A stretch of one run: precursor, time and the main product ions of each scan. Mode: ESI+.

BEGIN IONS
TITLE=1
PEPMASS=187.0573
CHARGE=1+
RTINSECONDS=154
60.9384 620
100.9538 999
100.9886 986
101.0096 200
102.9663 245
105.9113 253
131.0069 845
131.0284 235
140.9987 720
143.0101 268
143.0735 301
160.1799 135
172.0846 714
173.0950 488
END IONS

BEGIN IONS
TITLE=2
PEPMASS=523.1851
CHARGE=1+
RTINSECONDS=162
140.9037 29
179.0751 13
210.9008 11
215.0972 10
227.0984 30
319.0757 39
320.3624 8
331.0762 41
332.1230 16
390.1143 9
402.1110 83
403.1101 11
404.1004 14
523.1855 999
END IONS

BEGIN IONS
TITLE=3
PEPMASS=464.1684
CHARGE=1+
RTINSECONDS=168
97.0622 164
139.0741 999
172.0585 145
178.0322 105
178.0658 156
179.0460 527
244.0774 97
281.0940 79
291.0590 107
291.1298 145
301.1045 119
308.0897 201
317.1188 146
320.0775 126
END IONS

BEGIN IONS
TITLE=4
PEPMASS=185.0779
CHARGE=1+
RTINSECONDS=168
70.9559 55
81.9850 195
82.9792 349
85.0631 464
92.0318 126
96.9956 725
97.9890 137
98.9592 128
99.9676 298
100.9571 999
104.0233 102
109.0975 61
154.0853 541
166.0593 192
END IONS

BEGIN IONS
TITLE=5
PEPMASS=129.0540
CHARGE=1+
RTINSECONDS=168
61.9262 230
70.9573 173
86.0961 230
87.0581 148
88.9526 159
89.9395 324
89.9672 39
90.9026 999
90.9833 29
91.0529 29
100.9571 49
END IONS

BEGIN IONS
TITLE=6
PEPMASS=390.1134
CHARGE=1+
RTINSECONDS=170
67.0456 100
156.0751 115
159.0564 25
185.0901 104
187.9842 66
213.9953 318
214.0352 33
241.9981 200
286.8996 85
319.0380 172
319.0793 24
321.3173 33
358.9465 42
390.1108 999
END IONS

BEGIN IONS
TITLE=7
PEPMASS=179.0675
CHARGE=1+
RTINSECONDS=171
68.9617 362
70.9575 720
97.9454 713
108.0538 750
120.9534 824
120.9834 101
121.0664 357
123.0430 999
123.0728 95
136.8788 85
152.0674 281
162.1296 613
162.1640 68
164.0669 174
END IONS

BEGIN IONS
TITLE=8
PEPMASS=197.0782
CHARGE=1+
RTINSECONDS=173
72.9380 327
82.0645 297
84.9581 999
94.0741 815
96.0434 424
110.0596 480
113.9665 636
113.9928 80
116.9084 693
116.9380 76
123.0891 715
127.9880 145
140.0714 561
150.0901 327
END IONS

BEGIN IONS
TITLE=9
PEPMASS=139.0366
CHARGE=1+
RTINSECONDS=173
72.9373 669
74.9519 452
80.9465 544
97.0643 390
97.0915 51
97.9667 999
98.0648 28
99.9377 184
100.0522 139
100.9321 444
102.0739 91
106.0631 427
120.9551 46
123.0979 84
END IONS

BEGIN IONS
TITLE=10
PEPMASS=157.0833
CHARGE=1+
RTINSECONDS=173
72.9358 565
72.9868 999
73.0339 51
74.9302 366
89.9388 103
90.9759 218
98.9486 352
101.0149 196
110.0694 155
111.0807 238
113.1203 78
113.9639 249
117.0426 37
130.8933 134
END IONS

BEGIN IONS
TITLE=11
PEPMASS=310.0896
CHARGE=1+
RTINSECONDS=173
72.0447 999
97.9662 455
100.0222 319
107.0510 410
111.0474 267
132.0726 419
161.0339 582
173.0762 356
192.0691 376
239.0519 575
241.0479 602
276.0799 587
276.9063 224
295.0824 250
END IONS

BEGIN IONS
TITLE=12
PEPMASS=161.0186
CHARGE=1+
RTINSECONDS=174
74.0579 999
78.9543 50
96.9595 607
116.1045 986
116.1404 35
149.0830 513
END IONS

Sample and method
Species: Homo sapiens
MS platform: 6540 Q-TOF LC/MS
Study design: Human MAIT cells from healthy donors were stimulated for 16 h with cytokines (IL-12/IL-18), anti-CD3/CD28 antibodies or both, and compared with unstimulated cells. The study asks how TCR-dependent and TCR-independent stimulation change the intracellular metabolome.
Material: MAIT cells (CD161+ TCR Va7.2+), intracellular extract
Time: 16 h
Treatment: unstimulated control
Dataset: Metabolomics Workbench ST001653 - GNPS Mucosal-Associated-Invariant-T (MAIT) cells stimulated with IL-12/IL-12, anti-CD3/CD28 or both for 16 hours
